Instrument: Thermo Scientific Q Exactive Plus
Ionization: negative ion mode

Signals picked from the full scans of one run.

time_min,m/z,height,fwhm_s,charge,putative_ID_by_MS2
13.00,437.2921,2.1e6,3,1,C25H41O6-
13.02,112.9859,2.6e6,8,-,
13.02,497.2959,1.1e6,4,1,
13.03,481.3551,2.1e6,4,1,
13.03,617.1573,1.1e6,3,1,
13.08,315.2551,2.0e6,3,1,
13.08,553.1447,1.2e6,3,1,
13.10,555.3011,1.4e6,4,1,C29H47O8S-
13.11,391.2863,9.1e7,3,1,
13.11,437.2918,9.0e7,3,1,
13.11,783.6023,3.8e7,3,1,
13.11,476.3029,7.4e6,3,1,
13.11,805.5854,3.6e6,3,1,
13.11,459.2740,2.6e6,6,1,C25H40NaO6-
13.11,427.2632,2.2e6,3,1,
13.11,454.2823,2.2e6,3,1,
13.11,116.9288,2.0e6,20,-,
13.11,84.0092,1.2e6,4,1,
13.12,389.2708,8.6e6,3,1,
13.12,533.1216,3.8e6,2,1,
13.12,781.5870,3.6e6,2,1,
13.12,435.2764,3.2e6,3,1,C25H39O6-
13.16,415.2824,5.7e6,3,1,
13.16,617.1568,1.1e6,3,1,
13.19,265.1487,3.5e6,5,1,
13.19,112.9859,2.8e6,11,-,
13.20,597.1345,3.7e6,2,1,
13.20,636.1455,1.1e6,2,1,
13.21,481.3551,1.8e6,3,1,
13.21,309.1541,1.3e6,3,1,
13.23,449.3286,9.6e5,3,1,
13.26,661.1470,1.6e6,3,1,
13.29,549.2909,1.4e6,5,1,
13.30,452.2795,5.8e6,3,1,
13.30,725.1595,1.0e6,3,1,
13.32,271.2286,1.1e7,3,1,C16H31O3-
13.32,533.1220,1.2e6,4,1,
13.34,597.1345,4.0e6,6,1,
13.34,636.1454,1.0e6,6,1,
13.35,112.9859,3.2e6,9,-,
13.39,661.1468,3.4e6,5,1,
13.39,700.1579,1.2e6,5,1,
13.41,429.2980,5.3e6,3,1,C22H41N2O6-
13.44,112.9859,3.4e6,10,-,
13.44,725.1593,1.9e6,5,1,
13.46,124.0019,1.4e6,4,1,
13.46,764.1925,1.1e6,4,1,
13.47,233.1553,4.3e6,3,1,
13.50,789.1951,1.3e6,4,1,
13.50,436.2846,1.1e6,3,1,C21H43NO6P-
13.58,297.2442,1.9e7,3,1,
13.58,365.2318,1.4e6,3,1,
13.58,661.1468,1.2e6,3,1,
13.60,328.2502,2.1e6,3,1,
13.61,507.3163,3.5e6,9,1,
13.61,725.1596,1.1e6,4,1,
13.63,285.2444,1.4e6,2,1,C17H33O3-
13.83,311.2026,9.9e5,3,1,C21H27O2-
13.85,112.9859,4.0e6,24,-,
13.87,347.1724,1.0e7,3,1,C17H23N4O4-
13.87,250.1456,2.6e6,3,1,
13.87,342.2658,2.0e6,3,1,
13.87,386.1834,1.4e6,3,1,
13.88,475.3439,1.6e6,3,1,C29H47O5-
13.91,353.2131,1.4e6,3,1,C23H29O3-
13.94,367.2472,3.9e6,5,1,
13.94,100.9338,2.9e6,4,-,
13.94,621.5085,2.1e6,4,1,C36H70NaO6-
13.94,399.1851,1.1e6,3,1,
13.94,342.2657,1.1e6,3,1,
13.95,299.2597,2.7e8,3,1,
13.95,421.2968,1.1e7,3,1,C25H41O5-
13.95,599.5268,1.1e7,3,1,C36H71O6-
13.95,483.2431,6.4e6,4,1,
13.95,675.5580,3.5e6,3,1,
13.95,751.6113,3.3e6,3,1,
13.95,335.2366,3.0e6,3,1,
13.95,116.9287,2.6e6,10,-,
13.95,345.2653,2.6e6,3,1,
13.95,311.1693,2.2e6,11,1,
13.95,375.2909,1.6e6,3,1,
13.95,453.2632,1.3e6,4,1,
13.95,144.9237,1.2e6,12,-,
13.96,100.9337,2.8e6,7,-,
13.96,84.0092,1.8e6,9,-,
13.99,389.2705,1.9e6,2,1,C24H37O4-
14.02,368.2813,2.1e6,3,1,
14.08,297.2442,3.3e6,3,1,
14.18,271.2284,4.6e6,2,1,
14.21,305.1764,6.3e6,3,1,C18H25O4-
14.21,84.0092,1.3e6,8,-,
14.26,403.2861,4.1e6,3,1,
14.32,116.9287,1.8e6,45,-,
14.32,84.0092,1.3e6,5,-,
14.32,481.3001,1.2e6,9,1,C27H45O5S-
14.32,497.2588,9.8e5,6,1,C26H41O7S-
14.40,84.0093,1.4e6,3,-,
14.43,271.2284,5.3e6,3,1,C16H31O3-
14.43,84.0092,1.8e6,6,-,
14.45,427.3545,1.9e6,3,1,
14.45,466.3655,1.0e6,3,1,
14.47,285.2439,3.8e6,3,1,
14.50,589.3038,1.3e6,5,1,
14.51,84.0092,2.5e6,4,-,
14.51,144.9237,1.5e6,13,-,
14.58,339.2334,1.7e7,3,1,
14.58,106.0412,1.7e6,3,-,
14.58,144.9236,1.3e6,5,-,
14.61,84.0092,1.8e6,3,-,
14.62,481.3000,7.2e6,8,1,
14.63,106.0412,2.3e6,2,-,
14.67,100.9337,2.4e6,14,-,
14.67,84.0092,2.0e6,5,-,
14.73,115.9208,2.8e6,32,-,
14.74,84.0091,2.8e6,3,-,
14.75,116.9286,1.8e6,9,-,
14.76,144.9236,3.0e6,11,-,
14.77,84.0092,3.0e6,6,1,
14.79,100.9336,5.0e6,11,1,
14.79,115.9208,4.8e6,12,-,
14.79,106.0412,1.0e6,2,-,
14.82,112.9857,3.1e6,6,-,
14.84,293.1796,1.4e6,7,1,
14.88,106.0411,1.2e6,3,1,
14.92,112.9857,3.5e6,6,-,
14.95,112.9856,3.9e6,21,-,
14.97,100.9336,5.0e6,5,-,
14.97,144.9235,3.0e6,9,-,
15.02,106.0411,1.8e6,2,1,
15.02,84.0091,1.7e6,3,-,
15.20,372.3121,1.0e6,4,1,
15.22,84.0091,1.6e6,3,-,
15.25,100.9336,6.5e6,5,1,
15.25,144.9235,3.9e6,10,1,
15.25,116.9285,1.5e6,5,-,
15.26,115.9207,5.9e6,13,1,
15.28,84.0091,1.6e6,3,-,
15.31,84.0091,1.6e6,6,-,
15.35,459.3482,1.5e6,3,1,
15.38,84.0091,1.6e6,2,-,
15.40,100.9336,5.0e6,6,-,
15.40,144.9234,3.5e6,4,-,
15.40,106.0411,1.4e6,2,1,
15.40,84.0091,1.3e6,3,-,
15.43,115.9206,5.7e6,2,1,
15.46,84.0090,1.6e6,3,-,
15.49,84.0092,1.4e6,2,-,
15.53,84.0091,1.6e6,4,-,
15.56,144.9235,1.4e6,3,-,
15.61,106.0411,1.0e6,4,1,
15.64,115.9207,3.4e6,3,-,
15.64,100.9336,2.1e6,8,-,
15.64,144.9235,1.8e6,4,-,
15.68,84.0091,1.3e6,4,-,
15.73,84.0091,1.5e6,3,-,
15.73,106.0411,1.1e6,2,1,
15.75,84.0091,1.4e6,3,-,
15.78,144.9235,9.9e5,2,-,
15.80,84.0091,1.3e6,3,-,
15.81,84.0090,1.3e6,1,-,
15.88,115.9207,2.6e6,4,-,
15.88,100.9336,1.5e6,12,-,
15.88,84.0090,1.5e6,3,1,
15.88,144.9234,1.3e6,7,-,
15.89,106.0411,1.1e6,2,1,
15.89,84.0091,1.5e6,6,1,
15.94,115.9207,2.0e6,2,1,
15.94,144.9235,9.9e5,2,-,
15.96,84.0091,1.5e6,4,-,
15.97,144.9234,1.1e6,4,-,
15.99,106.0410,1.7e6,2,1,
15.99,84.0091,1.4e6,2,-,
16.01,84.0091,1.4e6,2,-,
16.03,100.9335,1.8e6,2,-,
16.05,183.9343,1.1e6,2,1,
16.08,115.9206,6.0e6,5,1,
16.08,100.9335,5.8e6,6,1,
16.08,465.3042,1.7e6,4,1,
16.10,144.9234,3.6e6,6,1,
16.11,591.3902,1.9e6,3,1,C34H55O8-
16.11,84.0091,1.0e6,3,-,
16.18,84.0090,1.4e6,3,-,
16.20,84.0091,1.4e6,7,-,
16.24,84.0091,1.5e6,2,-,
16.27,84.0091,1.5e6,3,-,
16.28,106.0411,1.1e6,2,1,
16.30,115.9207,2.5e6,9,-,
16.37,84.0091,1.4e6,5,-,
16.39,115.9207,2.6e6,5,-,
16.41,84.0091,1.3e6,5,-,
16.44,106.0410,1.5e6,2,1,
16.44,84.0090,1.3e6,2,-,
16.47,144.9234,1.5e6,14,-,
16.48,115.9206,2.9e6,4,1,
16.48,106.0410,1.9e6,1,1,
16.49,100.9335,1.7e6,6,-,
16.55,84.0090,1.3e6,6,-,
16.57,84.0090,1.4e6,1,-,
16.59,106.0410,1.2e6,1,-,
16.59,100.9335,2.0e6,8,-,
16.60,84.0091,1.8e6,2,-,
16.61,115.9206,3.4e6,16,-,
16.61,144.9234,1.7e6,12,-,
16.63,84.0090,1.9e6,5,1,
16.68,106.0410,1.0e6,2,-,
16.72,144.9234,1.6e6,3,-,
16.73,84.0090,1.3e6,3,-,
16.77,84.0090,1.2e6,3,-,
16.83,115.9206,3.4e6,4,-,
16.83,84.0091,1.2e6,6,-,
16.83,144.9234,1.8e6,9,-,
16.83,106.0410,1.2e6,1,1,
16.85,100.9335,2.2e6,4,-,
16.89,115.9206,3.5e6,4,1,
16.90,84.0091,1.2e6,5,-,
16.95,115.9206,3.7e6,4,-,
16.95,100.9335,2.3e6,10,-,
16.95,144.9234,1.9e6,6,-,
17.03,115.9207,3.9e6,4,-,
17.03,144.9234,2.0e6,6,-,
17.03,124.0015,9.5e5,22,-,
17.05,115.9206,3.6e6,2,-,
17.10,115.9206,3.6e6,2,-,
17.10,106.0410,1.4e6,1,1,
17.14,144.9234,2.2e6,8,-,
17.22,84.0090,1.1e6,12,-,
17.25,106.0409,1.1e6,3,1,
17.27,115.9206,4.9e6,11,1,
17.27,144.9233,2.6e6,7,-,
17.29,100.9335,3.4e6,2,-,
17.31,115.9206,5.1e6,10,1,
17.34,100.9335,3.1e6,3,1,
17.34,112.9855,2.7e6,42,-,
17.38,106.0410,1.2e6,2,1,
17.40,144.9233,1.9e6,3,-,
17.41,100.9335,2.7e6,5,-,
17.41,124.0015,1.6e6,14,1,
17.42,100.9335,2.3e6,2,-,
17.47,144.9233,2.0e6,3,-,
17.50,653.5468,1.4e6,7,1,
17.53,100.9335,3.3e6,8,1,
17.53,112.9855,2.9e6,11,-,
17.55,115.9206,4.0e6,6,-,
17.55,144.9233,2.3e6,4,-,
17.64,100.9335,3.9e6,5,1,
17.64,144.9233,2.8e6,5,-,
17.65,106.0409,1.6e6,2,-,
17.67,144.9233,2.9e6,4,-,
17.70,84.0090,1.0e6,6,1,
17.72,115.9206,5.1e6,11,-,
17.76,100.9335,4.3e6,8,-,
17.78,115.9205,5.0e6,2,1,
17.80,106.0409,1.3e6,1,1,
17.82,115.9206,5.6e6,10,-,
17.83,112.9855,3.6e6,20,-,
17.84,144.9233,3.0e6,8,-,
17.88,84.0090,1.0e6,5,-,
17.92,100.9334,4.6e6,6,-,
17.96,106.0410,1.5e6,3,1,
17.99,84.9906,1.1e6,13,-,
18.03,183.9342,2.3e6,5,-,
18.03,116.9208,1.5e6,4,-,
18.05,112.9855,9.1e7,4,1,
18.05,100.9335,3.3e7,3,-,
18.05,144.9233,1.4e7,4,1,
18.05,115.9206,1.3e7,4,1,
18.05,134.8946,5.9e6,3,-,
18.05,101.9337,3.4e6,4,1,
18.05,146.9658,2.8e6,2,-,
18.05,99.9258,2.0e6,4,1,
18.05,136.8916,1.8e6,3,-,
18.05,145.9235,1.5e6,4,1,
18.05,98.9391,1.5e6,3,-,
18.05,197.9631,1.1e6,2,-,
18.06,465.3042,7.9e6,4,1,
18.06,102.9568,4.6e6,3,-,
18.06,306.9192,2.0e6,2,-,
18.06,104.9538,1.6e6,4,-,
18.06,129.9757,1.4e6,4,-,
18.06,481.2995,1.3e6,6,1,
18.06,265.1479,1.1e6,4,1,
18.06,479.2837,1.1e6,3,1,
18.06,325.1844,1.0e6,3,1,
18.07,248.9605,7.7e6,3,1,
18.07,316.9480,6.2e6,2,1,
18.07,180.9732,4.5e6,3,1,
18.07,384.9354,3.7e6,2,-,
18.07,231.9317,3.1e6,10,-,
18.07,452.9228,2.5e6,2,-,
18.07,520.9105,1.8e6,2,-,
18.07,588.8979,1.3e6,3,-,
18.07,299.9192,1.2e6,3,1,
18.08,132.8679,2.1e6,4,-,
18.08,134.8653,1.6e6,3,-,
18.08,192.9289,1.3e6,4,1,
18.11,160.8422,5.3e6,2,-,
18.13,162.8392,4.8e6,3,1,
18.13,205.8399,2.7e6,3,-,
18.13,207.8369,2.4e6,3,-,
18.13,215.8686,1.0e6,6,-,
18.16,146.9660,1.0e6,6,-,
18.20,190.9286,1.2e6,22,-,
18.23,116.9285,3.6e6,11,-,
18.29,112.9856,2.1e6,11,-,
18.45,146.9659,9.6e5,7,-,
18.56,112.9856,1.2e6,5,-,
